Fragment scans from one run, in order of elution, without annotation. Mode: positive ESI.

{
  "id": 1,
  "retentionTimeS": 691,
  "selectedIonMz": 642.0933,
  "peakList": {"117.0869": 878, "141.1576": 519, "175.1258": 799, "177.1087": 494, "380.2371": 498, "389.2340": 619, "409.2558": 491, "438.2684": 505, "447.2737": 999, "467.2982": 550, "505.3149": 633, "621.3892": 695, "639.3928": 733, "640.3934": 875}
}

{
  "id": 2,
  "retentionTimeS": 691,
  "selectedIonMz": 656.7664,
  "peakList": {"133.0795": 539, "141.1557": 999, "177.1041": 640, "199.1991": 586, "233.1661": 610, "621.3939": 796, "653.7450": 467, "654.3907": 490}
}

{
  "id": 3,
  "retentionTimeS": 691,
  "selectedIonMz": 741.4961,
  "peakList": {"85.0996": 17, "117.0868": 13, "141.1583": 23, "164.0026": 18, "257.1842": 19, "313.2648": 16, "426.2243": 13, "431.2462": 24, "433.2174": 67, "434.2212": 23, "599.4845": 18, "737.4818": 13, "738.4656": 19, "741.4957": 999}
}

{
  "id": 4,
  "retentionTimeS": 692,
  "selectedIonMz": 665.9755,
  "peakList": {"85.0976": 168, "103.0749": 170, "401.2266": 130, "643.4093": 370, "643.7504": 176, "644.0793": 222, "648.4224": 143, "662.7573": 625, "663.0876": 999, "663.4257": 577, "663.7622": 446, "663.9103": 233, "664.0817": 270, "664.3911": 140}
}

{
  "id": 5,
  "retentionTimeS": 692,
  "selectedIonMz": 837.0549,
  "peakList": {"85.0990": 16, "117.0872": 20, "141.1599": 42, "272.1906": 11, "279.1943": 12, "323.2218": 15, "323.7182": 14, "331.1986": 17, "505.2734": 12, "563.3181": 14, "834.0753": 12, "834.5771": 10, "835.5449": 12, "837.0540": 999}
}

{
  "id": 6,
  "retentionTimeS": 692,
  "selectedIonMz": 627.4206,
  "peakList": {"205.1339": 303, "250.1750": 401, "365.1199": 357, "453.3432": 262, "624.0078": 999, "624.3661": 458, "625.0160": 253, "625.3493": 266}
}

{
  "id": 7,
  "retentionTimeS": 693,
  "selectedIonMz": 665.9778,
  "peakList": {"85.0982": 101, "141.1611": 132, "242.1793": 90, "643.4093": 134, "643.7433": 163, "644.0941": 79, "662.7609": 849, "663.0933": 999, "663.4319": 608, "663.7619": 294, "663.9155": 130, "664.1033": 125, "664.1727": 117, "664.4074": 80}
}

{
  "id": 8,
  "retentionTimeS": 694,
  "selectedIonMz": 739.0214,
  "peakList": {"117.0876": 78, "141.1588": 81, "177.1087": 69, "313.2653": 138, "373.2017": 71, "431.2462": 79, "433.2180": 394, "434.2271": 83, "547.3264": 75, "736.1309": 688, "736.4667": 999, "736.8056": 542, "737.1382": 375, "737.4776": 146}
}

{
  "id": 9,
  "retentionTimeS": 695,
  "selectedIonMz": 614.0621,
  "peakList": {"85.0994": 18, "141.1602": 22, "611.3693": 22, "611.8691": 35, "614.0646": 999}
}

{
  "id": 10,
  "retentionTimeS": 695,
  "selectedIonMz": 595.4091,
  "peakList": {"141.1602": 17, "337.0978": 16, "595.4085": 999}
}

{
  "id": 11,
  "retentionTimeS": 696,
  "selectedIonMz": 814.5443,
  "peakList": {"99.1140": 10, "117.0876": 9, "141.1602": 17, "184.0697": 11, "199.2012": 10, "272.1909": 17, "279.1923": 13, "301.2084": 24, "330.2328": 9, "331.1977": 11, "461.2560": 20, "519.2983": 13, "577.3400": 11, "814.5452": 999}
}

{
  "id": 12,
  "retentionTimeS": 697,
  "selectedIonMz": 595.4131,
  "peakList": {"85.0993": 22, "135.0006": 11, "141.1611": 11, "283.0927": 12, "337.1001": 9, "365.0998": 14, "595.4128": 999}
}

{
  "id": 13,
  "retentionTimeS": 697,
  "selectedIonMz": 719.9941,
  "peakList": {"85.1003": 18, "141.1622": 24, "235.1752": 25, "306.2686": 80, "307.2719": 27, "575.4882": 17, "577.5049": 40, "597.4658": 23, "601.5050": 27, "602.5093": 19, "623.4743": 23, "663.0991": 20, "717.4250": 40, "719.9926": 999}
}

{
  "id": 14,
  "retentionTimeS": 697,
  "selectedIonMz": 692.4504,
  "peakList": {"97.0997": 16, "117.0869": 20, "120.9652": 23, "141.1577": 44, "177.1061": 21, "187.1110": 20, "257.1832": 18, "301.2083": 16, "475.2823": 18, "575.4811": 22, "597.4760": 23, "667.7748": 30, "690.4637": 45, "692.4490": 999}
}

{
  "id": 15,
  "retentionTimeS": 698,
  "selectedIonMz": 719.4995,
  "peakList": {"85.1011": 11, "141.1616": 17, "148.9953": 15, "235.1746": 22, "306.2743": 67, "307.2778": 18, "313.2711": 13, "387.2302": 19, "577.5134": 28, "601.5082": 14, "623.4977": 15, "716.4697": 13, "717.4339": 29, "719.4987": 999}
}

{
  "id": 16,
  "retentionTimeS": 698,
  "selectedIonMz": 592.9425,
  "peakList": {"141.1605": 356, "365.1024": 999, "429.2742": 432, "545.3632": 322}
}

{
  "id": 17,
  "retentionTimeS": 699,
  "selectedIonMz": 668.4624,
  "peakList": {"141.1625": 56, "157.1011": 51, "380.2395": 59, "389.2463": 44, "409.7656": 54, "438.2770": 66, "447.2904": 83, "467.2978": 44, "467.8044": 45, "496.8307": 56, "505.3286": 72, "621.4160": 60, "666.7610": 593, "668.4640": 999}
}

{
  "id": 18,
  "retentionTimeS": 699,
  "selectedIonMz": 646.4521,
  "peakList": {"337.0993": 77, "365.1161": 16, "643.4253": 294, "643.6107": 17, "643.7594": 315, "644.0954": 234, "644.4308": 108, "644.7578": 37, "646.4547": 999}
}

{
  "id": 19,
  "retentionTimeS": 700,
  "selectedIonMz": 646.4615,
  "peakList": {"141.1623": 17, "233.1791": 14, "264.2693": 25, "337.1098": 50, "365.0971": 13, "628.7616": 13, "643.3495": 14, "643.4344": 206, "643.6002": 14, "643.7677": 189, "644.1049": 183, "644.4373": 36, "644.7574": 15, "646.4625": 999}
}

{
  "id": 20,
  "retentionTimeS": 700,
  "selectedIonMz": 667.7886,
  "peakList": {"371.2402": 28, "380.2434": 37, "389.2546": 43, "409.2680": 62, "438.2867": 40, "447.2926": 54, "467.3100": 25, "475.2866": 29, "496.3303": 47, "505.3340": 38, "563.3722": 51, "621.4157": 28, "664.4561": 30, "667.7863": 999}
}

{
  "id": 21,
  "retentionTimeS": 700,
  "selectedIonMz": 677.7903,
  "peakList": {"117.0963": 17, "141.1653": 25, "199.0923": 19, "331.2153": 20, "337.1043": 51, "345.2357": 20, "365.1342": 82, "366.1439": 18, "387.2407": 20, "482.8152": 17, "646.4608": 37, "674.9429": 20, "675.4392": 19, "677.7911": 999}
}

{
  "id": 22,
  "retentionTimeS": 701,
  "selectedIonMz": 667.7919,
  "peakList": {"233.1807": 29, "351.2296": 31, "380.2492": 32, "389.2534": 49, "409.2677": 69, "438.2952": 40, "447.2942": 45, "505.3359": 33, "525.3591": 33, "563.3789": 51, "621.4284": 39, "664.1249": 36, "664.1723": 28, "667.7908": 999}
}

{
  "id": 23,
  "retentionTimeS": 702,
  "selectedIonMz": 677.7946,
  "peakList": {"117.0927": 16, "199.2101": 29, "257.2477": 24, "308.2351": 16, "337.1039": 45, "365.1391": 57, "373.2270": 18, "409.2747": 18, "482.3222": 16, "505.3373": 15, "609.3651": 17, "646.4652": 18, "646.9636": 15, "677.7979": 999}
}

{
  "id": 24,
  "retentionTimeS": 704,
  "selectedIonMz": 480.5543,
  "peakList": {"478.5366": 45, "480.5543": 999}
}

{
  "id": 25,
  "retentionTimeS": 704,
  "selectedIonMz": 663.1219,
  "peakList": {"117.0919": 66, "331.2131": 40, "371.2416": 37, "389.2538": 57, "409.2705": 60, "438.2865": 55, "447.2915": 53, "467.3133": 53, "496.3378": 55, "505.3309": 39, "525.3533": 56, "563.3865": 41, "621.4248": 51, "663.1191": 999}
}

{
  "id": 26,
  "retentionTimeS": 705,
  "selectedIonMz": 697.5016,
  "peakList": {"117.0910": 16, "242.1930": 16, "575.5071": 35, "576.5151": 16, "597.4915": 42, "598.4908": 12, "599.5132": 15, "621.4273": 12, "677.4669": 23, "677.8060": 15, "678.1149": 22, "695.4731": 15, "697.4996": 999}
}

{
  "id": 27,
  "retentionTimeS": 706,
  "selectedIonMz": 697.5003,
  "peakList": {"117.0911": 12, "141.1667": 15, "337.1169": 11, "343.2185": 12, "401.2518": 12, "575.5046": 22, "597.4896": 21, "598.4875": 11, "607.3990": 9, "677.4604": 10, "677.7927": 21, "678.4632": 15, "695.4636": 9, "697.5004": 999}
}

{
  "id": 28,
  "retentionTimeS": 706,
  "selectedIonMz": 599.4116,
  "peakList": {"283.0939": 52, "337.1097": 74, "365.1075": 35, "596.4350": 68, "597.3846": 38, "599.4115": 999}
}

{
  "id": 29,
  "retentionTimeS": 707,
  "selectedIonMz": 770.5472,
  "peakList": {"85.1032": 14, "117.0913": 23, "141.1641": 15, "195.0052": 13, "228.1703": 15, "257.1935": 22, "257.2491": 13, "313.2773": 10, "373.2234": 18, "431.2652": 19, "433.2336": 21, "434.2381": 13, "457.2392": 23, "770.5464": 999}
}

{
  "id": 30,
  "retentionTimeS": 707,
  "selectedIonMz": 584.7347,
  "peakList": {"582.8739": 46, "584.7363": 999}
}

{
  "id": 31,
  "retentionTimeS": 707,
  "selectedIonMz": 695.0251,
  "peakList": {"141.1671": 111, "272.2054": 53, "309.2157": 60, "575.5068": 95, "576.5002": 116, "598.4858": 67, "648.4520": 64, "691.4471": 52, "692.1360": 813, "692.4719": 999, "692.8037": 679, "693.1435": 193, "693.4720": 160}
}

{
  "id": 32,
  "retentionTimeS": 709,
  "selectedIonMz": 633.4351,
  "peakList": {"630.9222": 49, "631.1650": 119, "631.4247": 61, "633.4325": 999}
}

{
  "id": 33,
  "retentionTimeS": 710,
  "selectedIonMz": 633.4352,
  "peakList": {"141.1661": 34, "177.1153": 26, "621.4215": 23, "630.9279": 47, "631.1741": 29, "631.4205": 35, "631.9212": 28, "633.4350": 999}
}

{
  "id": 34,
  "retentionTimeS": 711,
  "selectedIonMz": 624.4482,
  "peakList": {"393.9722": 22, "413.9771": 16, "415.9801": 16, "455.9961": 20, "475.9965": 26, "477.9918": 38, "540.0092": 98, "541.0117": 13, "558.0207": 37, "622.0322": 999, "624.4521": 334}
}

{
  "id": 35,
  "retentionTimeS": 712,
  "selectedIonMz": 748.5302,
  "peakList": {"117.0935": 14, "195.0047": 14, "697.1467": 16, "726.4984": 15, "726.8205": 50, "745.5047": 73, "745.8475": 34, "746.1772": 50, "746.5016": 49, "746.8499": 27, "748.5355": 999}
}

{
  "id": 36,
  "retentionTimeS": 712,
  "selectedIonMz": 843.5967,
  "peakList": {"85.1028": 17, "117.0929": 15, "199.2074": 21, "272.1963": 35, "286.2151": 14, "301.2169": 21, "301.7150": 14, "461.2750": 15, "519.3221": 21, "773.6686": 20, "780.5650": 18, "789.5339": 21, "841.6973": 18, "843.5956": 999}
}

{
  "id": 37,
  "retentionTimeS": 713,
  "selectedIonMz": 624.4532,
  "peakList": {"311.9516": 10, "393.9796": 19, "413.9825": 14, "415.9774": 11, "455.9871": 23, "476.0014": 35, "477.9879": 37, "540.0063": 88, "541.0101": 20, "558.0225": 41, "622.0321": 999, "624.4541": 480}
}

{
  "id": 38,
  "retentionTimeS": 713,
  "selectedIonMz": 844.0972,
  "peakList": {"141.1671": 30, "184.0730": 14, "199.2102": 14, "257.2473": 16, "279.2079": 14, "301.2173": 21, "519.3188": 14, "577.3555": 16, "773.6697": 24, "774.6716": 21, "789.5367": 16, "841.6233": 16, "841.6967": 20, "844.0983": 999}
}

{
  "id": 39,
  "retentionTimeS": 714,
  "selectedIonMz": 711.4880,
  "peakList": {"141.1677": 80, "177.1125": 34, "306.2817": 63, "365.1357": 34, "387.2359": 31, "453.3580": 30, "495.2660": 71, "551.3339": 82, "607.4017": 49, "608.3914": 58, "663.4553": 76, "664.4620": 35, "686.8102": 32, "711.4833": 999}
}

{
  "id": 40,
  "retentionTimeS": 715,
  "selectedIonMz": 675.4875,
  "peakList": {"141.1635": 25, "337.1019": 46, "365.1402": 45, "409.2659": 25, "675.4856": 999}
}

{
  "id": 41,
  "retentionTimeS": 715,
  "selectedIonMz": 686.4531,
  "peakList": {"99.0846": 63, "365.2277": 81, "389.2537": 86, "467.3141": 85, "481.3059": 64, "496.3388": 74, "525.8530": 57, "563.3831": 83, "670.7910": 57, "682.4646": 138, "682.8020": 368, "683.1293": 298, "683.4686": 179, "686.4528": 999}
}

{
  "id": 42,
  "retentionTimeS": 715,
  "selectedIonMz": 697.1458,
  "peakList": {"85.1027": 50, "141.1624": 38, "199.2079": 34, "575.5081": 63, "597.4952": 37, "697.1431": 999}
}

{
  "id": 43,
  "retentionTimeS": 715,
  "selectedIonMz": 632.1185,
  "peakList": {"628.1289": 999}
}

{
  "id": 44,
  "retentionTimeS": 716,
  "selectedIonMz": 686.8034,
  "peakList": {"117.0925": 38, "409.2638": 43, "409.7816": 45, "438.2995": 39, "447.2924": 35, "467.3159": 61, "505.3496": 37, "621.4162": 40, "679.4729": 50, "682.8057": 61, "683.1389": 121, "683.4751": 118, "683.8094": 52, "686.8031": 999}
}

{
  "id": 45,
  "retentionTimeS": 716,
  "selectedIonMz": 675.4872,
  "peakList": {"117.0930": 23, "141.1633": 18, "337.1040": 32, "365.1336": 36, "409.2746": 23, "415.2690": 25, "447.2936": 19, "673.4520": 18, "675.4899": 999}
}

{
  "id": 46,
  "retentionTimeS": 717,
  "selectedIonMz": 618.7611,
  "peakList": {"141.1666": 48, "353.9610": 36, "393.9789": 56, "413.9762": 79, "415.9713": 57, "455.9912": 60, "475.9904": 63, "477.9992": 103, "540.0068": 444, "558.0274": 93, "615.5811": 173, "616.5901": 155, "618.7604": 999}
}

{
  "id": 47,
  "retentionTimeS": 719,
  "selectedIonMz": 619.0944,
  "peakList": {"331.9558": 85, "393.9719": 118, "413.9768": 51, "415.9814": 61, "455.9869": 111, "457.9909": 44, "476.0042": 168, "477.9975": 199, "494.0094": 38, "540.0058": 481, "558.0203": 186, "615.5900": 98, "616.5919": 62, "619.0948": 999}
}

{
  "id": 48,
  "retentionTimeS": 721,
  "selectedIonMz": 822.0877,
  "peakList": {"85.1036": 36, "117.0901": 19, "141.1641": 17, "279.2068": 16, "417.2455": 17, "453.3596": 13, "475.2872": 17, "533.3322": 19, "795.5454": 14, "818.8851": 13, "819.2100": 36, "819.5586": 30, "819.8891": 21, "822.0822": 999}
}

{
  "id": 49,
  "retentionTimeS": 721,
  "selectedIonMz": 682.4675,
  "peakList": {"117.0916": 137, "337.1107": 66, "365.1330": 101, "380.2460": 111, "389.2564": 115, "409.2684": 105, "438.2891": 148, "447.2972": 66, "467.3103": 107, "467.8098": 110, "496.3324": 141, "525.8597": 71, "679.4628": 97, "682.4656": 999}
}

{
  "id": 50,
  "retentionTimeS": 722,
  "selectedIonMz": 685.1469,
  "peakList": {"380.2495": 33, "389.2526": 39, "438.2962": 46, "438.7893": 38, "447.2973": 50, "467.3104": 33, "505.3356": 45, "525.3539": 38, "621.4171": 34, "682.1315": 676, "682.4668": 999, "682.8024": 551, "683.1308": 302, "683.4676": 94}
}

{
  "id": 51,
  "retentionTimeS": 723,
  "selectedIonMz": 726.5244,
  "peakList": {"141.1687": 18, "148.9995": 21, "475.3026": 18, "685.4431": 63, "686.4402": 34, "723.4910": 22, "726.5221": 999}
}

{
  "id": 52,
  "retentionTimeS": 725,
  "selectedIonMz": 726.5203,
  "peakList": {"117.0931": 28, "141.1661": 39, "685.4359": 106, "686.4430": 37, "723.4922": 30, "726.5202": 999}
}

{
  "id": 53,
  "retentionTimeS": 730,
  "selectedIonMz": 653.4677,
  "peakList": {"337.1104": 136, "653.4719": 999}
}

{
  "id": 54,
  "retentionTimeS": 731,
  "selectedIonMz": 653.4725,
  "peakList": {"264.2692": 26, "337.1082": 106, "653.4679": 999}
}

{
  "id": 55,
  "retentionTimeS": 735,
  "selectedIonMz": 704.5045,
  "peakList": {"322.2072": 56, "447.2829": 46, "563.3785": 38, "680.4595": 40, "701.4818": 637, "701.8118": 505, "702.1481": 460, "702.4847": 307, "702.8196": 103, "704.5066": 999}
}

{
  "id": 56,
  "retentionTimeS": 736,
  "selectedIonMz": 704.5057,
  "peakList": {"117.0979": 39, "141.1660": 40, "233.1736": 36, "621.4200": 33, "701.4773": 512, "701.8119": 565, "702.1498": 410, "702.4819": 94, "702.8171": 79, "704.5073": 999}
}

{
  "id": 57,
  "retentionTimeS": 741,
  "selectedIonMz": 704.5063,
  "peakList": {"409.2676": 90, "438.2936": 71, "467.3104": 48, "679.4615": 58, "701.4028": 46, "701.4805": 902, "701.8115": 999, "702.1520": 750, "702.4852": 340, "702.8209": 106, "704.5063": 578}
}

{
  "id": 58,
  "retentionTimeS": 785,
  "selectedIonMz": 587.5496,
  "peakList": {"587.3823": 8, "587.5484": 999}
}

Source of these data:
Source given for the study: food metagenome
Instrument: maXis
Preparation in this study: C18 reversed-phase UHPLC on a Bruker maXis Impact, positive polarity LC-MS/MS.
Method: maXis Impact C18 RP-UHPLC positive mode
Setting: food
Material: home made stuffed peppers (cumin, salt, pepper, creamcheese, chedar cheese, mozerella cheese, bacon, jalipino peppers)
Project: GFOP CMI workshop test data
Tags: CMI workshop
MassIVE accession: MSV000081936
